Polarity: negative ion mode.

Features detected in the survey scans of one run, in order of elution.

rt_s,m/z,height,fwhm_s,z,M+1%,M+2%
747,144.921,1.2e1,6,-,-,-
747,113.929,6.6e0,7,-,-,-
748,486.281,1.1e1,8,-,-,-
748,128.930,4.1e0,6,-,-,-
749,405.270,2.4e1,8,-,-,-
749,146.936,7.0e0,5,-,-,-
749,707.461,4.1e0,4,-,-,-
749,100.932,3.0e1,8,-,-,-
749,170.836,2.9e1,8,-,-,-
749,313.102,1.2e1,3,-,-,-
750,168.836,1.7e1,3,-,-,-
750,112.986,9.1e0,9,-,-,-
750,125.873,1.9e1,7,-,-,-
751,162.983,1.0e1,10,-,-,-
751,206.830,8.1e0,5,-,-,-
751,187.980,5.7e0,5,-,-,-
752,199.802,1.0e1,5,-,-,-
752,118.993,8.9e0,8,-,-,-
752,311.168,4.4e1,10,-,-,-
752,117.928,3.3e1,24,-,-,-
753,134.898,2.8e1,7,-,-,-
753,102.944,1.7e1,3,-,-,-
753,183.013,1.3e1,8,-,-,-
754,200.855,1.0e1,6,-,-,-
755,401.805,5.1e0,5,-,-,-
755,113.935,4.0e0,5,-,-,-
756,118.988,6.6e0,5,-,-,-
756,128.932,6.1e0,4,-,-,-
756,135.892,4.6e0,4,-,-,-
757,170.834,2.8e1,13,-,-,-
757,174.830,2.0e1,4,-,-,-
757,197.808,2.3e1,6,-,-,-
757,173.869,7.8e0,7,-,-,-
758,143.868,7.1e0,7,-,-,-
758,120.899,5.7e0,5,-,-,-
758,195.812,2.4e1,15,-,-,-
758,199.806,1.8e1,6,-,-,-
758,146.941,1.6e1,6,-,-,-
758,113.926,9.1e0,4,-,-,-
759,127.872,1.7e1,11,-,-,-
759,325.178,1.3e1,7,-,-,-
759,182.859,5.1e0,5,-,-,-
760,134.895,2.2e1,5,-,-,-
760,163.864,1.1e1,4,-,-,-
760,153.869,7.1e0,4,-,-,-
760,102.946,1.2e1,5,-,-,-
760,144.918,1.1e1,4,-,-,-
760,118.926,9.1e0,5,-,-,-
760,141.870,8.2e0,4,-,-,-
761,542.747,5.1e0,4,-,-,-
761,201.854,5.1e0,4,-,-,-
762,162.841,2.6e1,17,-,-,-
762,114.937,1.5e1,5,-,-,-
763,311.173,4.4e1,5,-,-,-
763,265.156,8.9e0,3,-,-,-
763,457.797,4.4e0,4,-,-,-
763,137.012,3.1e1,6,-,-,-
763,153.872,9.1e0,3,-,-,-
763,146.937,6.2e0,4,-,-,-
763,154.945,5.1e0,4,-,-,-
764,272.796,9.1e0,4,-,-,-
764,125.875,2.6e1,22,-,-,-
764,112.983,9.1e0,5,-,-,-
765,159.870,1.0e1,5,-,-,-
765,197.871,3.0e0,4,-,-,-
766,161.864,1.1e1,5,-,-,-
766,195.816,1.9e1,4,-,-,-
767,309.183,2.3e1,7,-,-,-
767,125.929,1.8e1,8,-,-,-
768,168.837,2.5e1,3,-,-,-
768,118.930,1.1e1,6,-,-,-
769,162.989,7.2e0,7,-,-,-
769,161.865,1.8e1,3,-,-,-
770,160.845,1.7e1,25,-,-,-
770,199.805,1.5e1,5,-,-,-
770,127.871,1.2e1,5,-,-,-
770,313.108,8.6e0,6,-,-,-
770,137.008,3.1e1,6,-,-,-
770,170.832,2.6e1,4,-,-,-
770,405.273,2.5e1,4,-,-,-
770,265.150,1.1e1,3,-,-,-
770,179.841,7.1e0,6,-,-,-
770,200.858,6.1e0,4,-,-,-
771,173.871,9.1e0,6,-,-,-
771,146.939,8.1e0,3,-,-,-
771,153.869,5.1e0,7,-,-,-
772,112.987,1.3e1,8,-,-,-
772,102.948,2.2e1,5,-,-,-
772,118.906,7.1e0,4,-,-,-
772,208.829,7.1e0,3,-,-,-
773,125.926,1.7e1,7,-,-,-
773,299.261,7.2e0,4,-,-,-
773,135.899,6.1e0,3,-,-,-
773,743.478,5.1e0,5,-,-,-
773,172.833,2.6e1,10,-,-,-
774,162.846,1.3e1,4,-,-,-
774,113.924,7.4e0,4,-,-,-
774,311.173,3.9e1,14,-,-,-
774,300.883,5.1e0,4,-,-,-
774,150.910,4.1e0,5,-,-,-
775,309.173,2.2e1,3,-,-,-
775,312.166,1.7e1,4,-,-,-
775,187.981,1.2e1,3,-,-,-
775,141.872,5.2e0,4,-,-,-
775,118.927,1.3e1,5,-,-,-
775,101.930,1.1e1,8,-,-,-
776,199.798,1.1e1,5,-,-,-
776,127.868,8.1e0,4,-,-,-
776,134.894,3.4e1,12,-,-,-
777,405.271,3.0e1,15,-,-,-
777,406.262,7.1e0,5,-,-,-
778,137.010,4.1e1,15,-,-,-
778,127.873,1.4e1,9,-,-,-
779,162.983,9.8e0,11,-,-,-
779,180.861,8.1e0,6,-,-,-
779,178.978,5.1e0,7,-,-,-
779,128.927,5.1e0,5,-,-,-
780,135.896,4.1e0,5,-,-,-
781,174.834,1.3e1,4,-,-,-
781,159.872,8.1e0,4,-,-,-
782,114.936,1.8e1,5,-,-,-
782,125.929,2.1e1,3,-,-,-
782,162.844,1.8e1,7,-,-,-
783,100.933,4.3e1,37,-,-,-
783,144.924,1.2e1,7,-,-,-
783,959.370,3.0e0,5,-,-,-
783,102.950,1.3e1,4,-,-,-
784,123.901,7.1e0,4,-,-,-
784,637.149,5.1e0,6,-,-,-
785,312.164,5.1e0,4,-,-,-
785,311.175,3.4e1,8,-,-,-
785,309.179,1.7e1,9,-,-,-
785,157.930,4.1e0,4,-,-,-
786,117.928,3.8e1,12,-,-,-
786,174.830,1.5e1,8,-,-,-
786,135.898,8.1e0,6,-,-,-
787,172.836,2.8e1,4,-,-,-
787,199.856,2.0e1,11,-,-,-
787,705.471,1.3e1,3,-,-,-
787,125.873,9.5e0,4,-,-,-
787,168.838,1.9e1,4,-,-,-
788,741.483,1.0e1,5,-,-,-
788,206.968,1.0e1,3,-,-,-
789,713.186,9.1e0,6,-,-,-
789,142.945,5.1e0,3,-,-,-
790,173.870,6.7e0,8,-,-,-
790,232.832,3.0e0,3,-,-,-
791,162.842,1.5e1,7,-,-,-
791,190.851,5.1e0,6,-,-,-
791,486.283,2.5e1,8,-,-,-
791,127.873,1.2e1,10,-,-,-
792,311.167,2.4e1,4,-,-,-
792,168.836,2.0e1,5,-,-,-
792,135.900,1.6e1,2,-,-,-
792,206.973,1.2e1,5,-,-,-
793,101.933,1.5e1,2,-,-,-
794,195.812,1.7e1,7,-,-,-
794,183.015,1.6e1,6,-,-,-
794,125.871,1.5e1,4,-,-,-
794,208.829,1.0e1,4,-,-,-
794,264.163,6.1e0,6,-,-,-
794,263.168,2.8e1,13,-,-,-
794,114.933,1.5e1,2,-,-,-
794,200.864,1.1e1,5,-,-,-
794,178.863,5.1e0,3,-,-,-
795,486.296,2.5e1,7,-,-,-
795,123.904,6.7e0,11,-,-,-
796,451.333,3.0e0,3,-,-,-
797,137.010,2.7e1,15,-,-,-
797,163.870,9.1e0,6,-,-,-
797,100.931,4.2e1,15,-,-,-
797,405.263,2.8e1,6,-,-,-
797,161.874,1.1e1,7,-,-,-
798,114.936,1.6e1,7,-,-,-
798,183.011,9.0e0,4,-,-,-
798,168.840,1.8e1,5,-,-,-
799,162.981,7.9e0,5,-,-,-
799,219.846,5.1e0,5,-,-,-
800,172.833,3.1e1,9,-,-,-
800,128.928,5.4e0,6,-,-,-
800,311.172,3.0e1,7,-,-,-
800,542.726,9.1e0,4,-,-,-
800,353.214,8.1e0,9,-,-,-
800,150.917,4.1e0,4,-,-,-
801,136.896,1.4e1,6,-,-,-
801,707.467,9.1e0,5,-,-,-
801,405.270,3.0e1,8,-,-,-
801,125.875,1.2e1,6,-,-,-
802,123.907,4.1e0,4,-,-,-
803,174.871,1.3e1,5,-,-,-
803,486.297,2.1e1,4,-,-,-
804,137.012,3.1e1,2,-,-,-
805,270.865,5.5e0,6,-,-,-
805,168.835,2.9e1,5,-,-,-
805,101.930,1.5e1,6,-,-,-
805,683.480,5.1e0,3,-,-,-
807,199.853,2.4e1,3,-,-,-
807,705.430,1.0e1,9,-,-,-
807,142.943,6.1e0,4,-,-,-
807,172.834,2.9e1,5,-,-,-
807,183.016,1.3e1,4,-,-,-
807,293.181,1.2e1,7,-,-,-
807,125.871,9.1e0,5,-,-,-
808,168.840,2.4e1,11,-,-,-
808,125.929,2.0e1,15,-,-,-
808,197.811,1.8e1,4,-,-,-
809,102.938,1.0e1,2,-,-,-
809,135.896,5.1e0,5,-,-,-
810,195.809,1.1e1,4,-,-,-
810,112.991,7.9e0,4,-,-,-
810,117.928,3.1e1,20,-,-,-
810,125.874,8.1e0,3,-,-,-
810,182.858,5.5e0,7,-,-,-
811,137.009,2.7e1,17,-,-,-
811,114.937,1.6e1,6,-,-,-
811,144.919,1.1e1,5,-,-,-
811,199.799,8.1e0,4,-,-,-
812,118.931,1.2e1,6,-,-,-
812,161.863,1.2e1,9,-,-,-
812,265.141,7.1e0,4,-,-,-
813,102.929,1.1e1,6,-,-,-
813,113.934,1.0e1,5,-,-,-
813,153.874,7.6e0,5,-,-,-
813,637.161,1.1e1,4,-,-,-
813,206.975,5.1e0,5,-,-,-
814,311.172,2.2e1,4,-,-,-
814,172.832,3.5e1,3,-,-,-
814,200.862,1.2e1,8,-,-,-
815,208.828,9.1e0,6,-,-,-
815,197.866,7.0e0,3,-,-,-
815,168.837,2.4e1,7,-,-,-
815,136.889,1.7e1,3,-,-,-
815,174.874,1.1e1,5,-,-,-
815,706.445,6.0e0,7,-,-,-
815,128.931,5.1e0,5,-,-,-
816,125.871,7.5e0,5,-,-,-
816,112.985,7.1e0,5,-,-,-
816,207.840,5.9e0,5,-,-,-
817,197.805,1.4e1,8,-,-,-
817,162.989,5.1e0,7,-,-,-
817,113.928,1.0e1,6,-,-,-
817,270.871,8.1e0,6,-,-,-
817,159.865,7.1e0,6,-,-,-
818,136.893,1.6e1,3,-,-,-
818,195.808,1.2e1,6,-,-,-
818,162.842,1.2e1,3,-,-,-
818,707.462,1.2e1,10,-,-,-
818,164.847,5.1e0,3,-,-,-
819,102.945,2.1e1,6,-,-,-
819,486.281,1.4e1,3,-,-,-
819,174.832,1.3e1,11,-,-,-
819,311.166,1.5e1,4,-,-,-
819,160.844,1.3e1,11,-,-,-
819,742.503,5.8e0,5,-,-,-
820,216.857,1.6e1,7,-,-,-
820,127.874,5.4e0,4,-,-,-
821,144.921,1.0e1,3,-,-,-
821,683.457,7.1e0,2,-,-,-
821,120.900,6.1e0,3,-,-,-
821,405.271,3.7e1,7,-,-,-
821,125.927,2.0e1,5,-,-,-
822,679.383,5.1e0,3,-,-,-
822,706.448,5.1e0,3,-,-,-
822,112.983,1.5e1,3,-,-,-
822,118.930,1.3e1,10,-,-,-
823,136.891,2.7e1,5,-,-,-
823,174.837,2.1e1,4,-,-,-
823,135.902,7.1e0,3,-,-,-
823,176.859,8.1e0,3,-,-,-
823,163.863,7.1e0,5,-,-,-
823,206.980,6.0e0,4,-,-,-
824,705.459,1.5e1,5,-,-,-
824,158.939,7.1e0,4,-,-,-
824,142.939,6.1e0,4,-,-,-
824,184.858,5.1e0,4,-,-,-
824,200.858,1.4e1,9,-,-,-
824,406.263,8.1e0,7,-,-,-
824,465.321,7.1e0,6,-,-,-
824,201.858,5.1e0,4,-,-,-
825,325.188,2.0e1,5,-,-,-
825,421.236,1.1e1,5,-,-,-
826,197.863,8.0e0,7,-,-,-
826,274.793,6.1e0,4,-,-,-
826,102.930,1.5e1,2,-,-,-
826,118.900,9.5e0,4,-,-,-
826,742.487,6.1e0,4,-,-,-
827,325.194,2.0e1,2,-,-,-
827,216.851,1.4e1,7,-,-,-
827,173.884,5.1e0,5,-,-,-
828,144.927,1.2e1,5,-,-,-
828,128.927,7.8e0,6,-,-,-
828,925.250,8.8e0,7,-,-,-
828,162.983,6.1e0,17,-,-,-
829,485.286,3.9e1,7,-,-,-
829,136.895,1.4e1,3,-,-,-
829,486.304,1.4e1,4,-,-,-
829,163.866,8.2e0,5,-,-,-
829,167.866,6.1e0,7,-,-,-
829,146.933,5.1e0,4,-,-,-
829,650.511,3.0e0,4,-,-,-
829,178.976,3.0e0,4,-,-,-
830,172.834,3.5e1,4,-,-,-
830,405.266,3.4e1,6,-,-,-
830,182.862,5.1e0,3,-,-,-
830,405.272,3.3e1,6,-,-,-
831,353.204,1.9e1,6,-,-,-
831,113.932,1.0e1,4,-,-,-
831,176.856,9.2e0,7,-,-,-
832,713.198,1.2e1,5,-,-,-
832,200.858,1.7e1,4,-,-,-
832,112.989,1.2e1,10,-,-,-
833,170.835,3.6e1,77,-,-,-
833,113.925,1.2e1,2,-,-,-
833,118.925,1.2e1,3,-,-,-
833,164.838,7.1e0,4,-,-,-
834,134.895,4.5e1,53,-,-,-
834,125.932,2.1e1,4,-,-,-
834,274.793,8.1e0,6,-,-,-
834,234.834,6.1e0,4,-,-,-
835,707.468,1.1e1,4,-,-,-
835,144.921,1.5e1,7,-,-,-
835,421.229,1.2e1,8,-,-,-
835,172.871,1.1e1,6,-,-,-
836,136.888,2.5e1,5,-,-,-
836,135.895,7.7e0,3,-,-,-
836,160.844,1.3e1,4,-,-,-
837,117.928,4.1e1,37,-,-,-
837,683.454,1.0e1,6,-,-,-
837,102.933,9.4e0,4,-,-,-
838,174.865,1.6e1,3,-,-,-
838,101.931,1.4e1,2,-,-,-
838,199.803,8.7e0,4,-,-,-
839,705.446,1.7e1,5,-,-,-
839,150.892,3.0e0,5,-,-,-
839,486.282,1.1e1,4,-,-,-
839,218.837,7.9e0,6,-,-,-
839,163.862,6.5e0,4,-,-,-
839,165.864,6.1e0,6,-,-,-
840,125.928,2.4e1,7,-,-,-
840,542.736,4.1e0,4,-,-,-
840,168.842,2.0e1,5,-,-,-
840,741.477,1.9e1,6,-,-,-
840,406.269,8.1e0,5,-,-,-
841,112.988,1.1e1,4,-,-,-
841,681.438,5.1e0,4,-,-,-
841,429.294,6.0e0,4,-,-,-
842,114.935,2.3e1,18,-,-,-
842,208.821,8.1e0,6,-,-,-
842,234.827,6.1e0,4,-,-,-
842,707.477,9.1e0,4,-,-,-
842,475.328,4.1e0,2,-,-,-
843,278.795,5.1e0,4,-,-,-
843,112.985,1.4e1,4,-,-,-
843,162.841,1.1e1,5,-,-,-
843,184.865,1.0e1,4,-,-,-
843,210.831,8.1e0,4,-,-,-
843,215.853,3.0e0,4,-,-,-
844,405.270,2.7e1,4,-,-,-
844,137.010,1.9e1,13,-,-,-
844,118.933,1.3e1,4,-,-,-
844,270.864,8.1e0,7,-,-,-
845,123.904,8.1e0,4,-,-,-
846,155.869,6.1e0,4,-,-,-
846,182.855,8.1e0,3,-,-,-
846,915.369,6.1e0,5,-,-,-
846,127.875,4.1e0,5,-,-,-
847,114.940,1.6e1,4,-,-,-
848,172.834,3.4e1,16,-,-,-
848,180.854,7.1e0,7,-,-,-
848,819.506,4.1e0,4,-,-,-
848,161.870,1.1e1,3,-,-,-
848,169.886,8.1e0,5,-,-,-
849,112.985,1.1e1,5,-,-,-
849,134.990,3.0e0,3,-,-,-
849,713.181,1.5e1,11,-,-,-
850,683.518,5.1e0,3,-,-,-
850,634.640,3.0e0,3,-,-,-
850,168.839,2.7e1,7,-,-,-
850,174.862,2.2e1,5,-,-,-
851,174.830,1.1e1,4,-,-,-
851,681.422,6.1e0,4,-,-,-
851,741.455,1.2e1,4,-,-,-
851,176.826,8.1e0,6,-,-,-
851,183.014,7.1e0,7,-,-,-
851,451.329,6.1e0,5,-,-,-
852,101.930,1.8e1,3,-,-,-
852,123.903,8.1e0,2,-,-,-
852,113.939,6.3e0,4,-,-,-
852,325.188,3.7e1,17,-,-,-
852,293.180,2.1e1,5,-,-,-
852,310.732,8.1e0,4,-,-,-
853,485.280,3.2e1,12,-,-,-
853,709.483,1.3e1,4,-,-,-
853,199.851,3.4e1,8,-,-,-
853,119.924,3.0e0,4,-,-,-
854,216.854,1.4e1,6,-,-,-
854,833.507,5.1e0,4,-,-,-
854,104.930,5.1e0,4,-,-,-
854,628.676,3.0e0,4,-,-,-
855,118.928,1.3e1,8,-,-,-
